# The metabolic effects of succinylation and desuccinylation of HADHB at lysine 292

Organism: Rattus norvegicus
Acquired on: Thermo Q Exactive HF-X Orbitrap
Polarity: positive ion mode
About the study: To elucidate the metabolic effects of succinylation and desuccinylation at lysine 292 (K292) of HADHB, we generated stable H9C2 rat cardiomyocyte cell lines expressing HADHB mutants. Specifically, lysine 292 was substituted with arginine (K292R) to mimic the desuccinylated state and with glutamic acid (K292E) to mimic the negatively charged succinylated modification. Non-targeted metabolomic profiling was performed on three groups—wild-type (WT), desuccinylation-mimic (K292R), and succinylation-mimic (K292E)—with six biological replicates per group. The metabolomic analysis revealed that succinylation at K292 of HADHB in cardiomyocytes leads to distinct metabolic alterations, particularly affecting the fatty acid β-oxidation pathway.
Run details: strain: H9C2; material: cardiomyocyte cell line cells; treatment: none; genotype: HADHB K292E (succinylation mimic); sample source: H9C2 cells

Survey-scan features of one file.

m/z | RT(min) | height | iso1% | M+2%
467.1035 | 0.69 | 4.2e6 | - | -
178.0085 | 0.69 | 3.9e6 | - | -
468.1022 | 0.69 | 2.2e6 | - | -
199.9906 | 0.69 | 2.1e6 | - | -
182.9018 | 0.69 | 2.0e6 | - | -
460.7618 | 0.71 | 1.0e7 | - | -
480.7466 | 0.71 | 8.9e6 | - | -
378.8236 | 0.71 | 6.6e6 | - | -
202.9033 | 0.71 | 6.2e6 | - | -
178.9453 | 0.71 | 1.4e6 | - | -
374.7795 | 0.72 | 9.9e6 | - | -
296.8217 | 0.72 | 8.6e6 | - | -
472.6926 | 0.72 | 8.4e6 | - | -
576.6304 | 0.72 | 7.7e6 | - | -
274.8386 | 0.72 | 7.5e6 | - | -
298.8190 | 0.72 | 5.9e6 | - | -
228.0365 | 0.72 | 5.8e6 | - | -
354.7779 | 0.72 | 5.4e6 | - | -
276.8356 | 0.72 | 4.9e6 | - | -
478.7837 | 0.72 | 3.7e6 | - | -
438.7321 | 0.72 | 3.2e6 | - | -
492.6938 | 0.72 | 2.3e6 | - | -
666.5261 | 0.73 | 9.8e6 | - | -
688.5610 | 0.73 | 9.1e6 | - | -
452.7427 | 0.73 | 8.9e6 | - | -
570.6507 | 0.73 | 7.9e6 | - | -
634.5902 | 0.73 | 7.9e6 | - | -
444.6723 | 0.73 | 7.8e6 | - | -
646.5739 | 0.73 | 7.1e6 | - | -
530.6534 | 0.73 | 6.8e6 | - | -
706.5244 | 0.73 | 6.7e6 | - | -
378.7769 | 0.73 | 6.4e6 | - | -
532.6486 | 0.73 | 6.0e6 | - | -
668.5203 | 0.73 | 6.0e6 | - | -
662.5349 | 0.73 | 5.9e6 | - | -
704.5358 | 0.73 | 5.5e6 | - | -
378.7302 | 0.73 | 5.4e6 | - | -
179.9331 | 0.73 | 5.3e6 | - | -
510.7007 | 0.73 | 5.2e6 | - | -
412.7581 | 0.73 | 5.1e6 | - | -
682.5007 | 0.73 | 5.1e6 | - | -
764.4893 | 0.73 | 4.8e6 | - | -
650.5619 | 0.73 | 4.7e6 | - | -
544.6164 | 0.73 | 4.7e6 | - | -
264.0143 | 0.73 | 4.7e6 | - | -
181.9298 | 0.73 | 4.5e6 | - | -
528.6694 | 0.73 | 4.5e6 | - | -
686.5686 | 0.73 | 4.5e6 | - | -
708.5247 | 0.73 | 4.2e6 | - | -
502.6330 | 0.73 | 4.0e6 | - | -
410.7577 | 0.73 | 3.9e6 | - | -
626.5340 | 0.73 | 3.6e6 | - | -
592.6056 | 0.73 | 3.5e6 | - | -
580.5597 | 0.73 | 2.9e6 | - | -
320.7699 | 0.73 | 2.8e6 | - | -
578.6273 | 0.73 | 2.1e6 | - | -
752.5039 | 0.73 | 2.1e6 | - | -
287.9930 | 0.73 | 1.5e6 | - | -
386.7145 | 0.74 | 1.1e7 | - | -
340.8224 | 0.74 | 1.0e7 | - | -
564.5827 | 0.74 | 9.8e6 | - | -
604.5692 | 0.74 | 9.7e6 | - | -
486.6562 | 0.74 | 9.4e6 | - | -
156.8773 | 0.74 | 8.4e6 | - | -
450.6660 | 0.74 | 8.3e6 | - | -
566.5822 | 0.74 | 8.2e6 | - | -
664.5259 | 0.74 | 8.2e6 | - | -
216.8335 | 0.74 | 8.2e6 | - | -
398.7824 | 0.74 | 7.9e6 | - | -
392.7060 | 0.74 | 7.6e6 | - | -
782.4381 | 0.74 | 7.6e6 | - | -
562.5856 | 0.74 | 7.4e6 | - | -
588.6151 | 0.74 | 7.2e6 | - | -
436.6881 | 0.74 | 7.2e6 | - | -
624.5354 | 0.74 | 7.1e6 | - | -
518.6723 | 0.74 | 7.1e6 | - | -
648.5700 | 0.74 | 7.0e6 | - | -
158.1655 | 0.74 | 7.0e6 | - | -
494.6470 | 0.74 | 7.0e6 | - | -
552.6065 | 0.74 | 6.9e6 | - | -
114.8933 | 0.74 | 6.6e6 | - | -
680.5058 | 0.74 | 6.4e6 | - | -
280.0926 | 0.74 | 6.2e6 | - | -
590.6084 | 0.74 | 5.8e6 | - | -
334.7480 | 0.74 | 5.7e6 | - | -
352.8009 | 0.74 | 5.5e6 | - | -
474.6887 | 0.74 | 5.4e6 | - | -
798.4088 | 0.74 | 4.8e6 | - | -
470.7141 | 0.74 | 4.7e6 | - | -
750.5130 | 0.74 | 4.6e6 | - | -
778.4508 | 0.74 | 4.6e6 | - | -
276.7885 | 0.74 | 4.6e6 | - | -
285.9963 | 0.74 | 4.3e6 | - | -
722.4874 | 0.74 | 4.3e6 | - | -
568.5783 | 0.74 | 4.2e6 | - | -
332.7971 | 0.74 | 4.2e6 | - | -
227.9443 | 0.74 | 3.9e6 | - | -
510.6210 | 0.74 | 3.9e6 | - | -
202.8562 | 0.74 | 3.8e6 | - | -
392.7517 | 0.74 | 3.7e6 | - | -
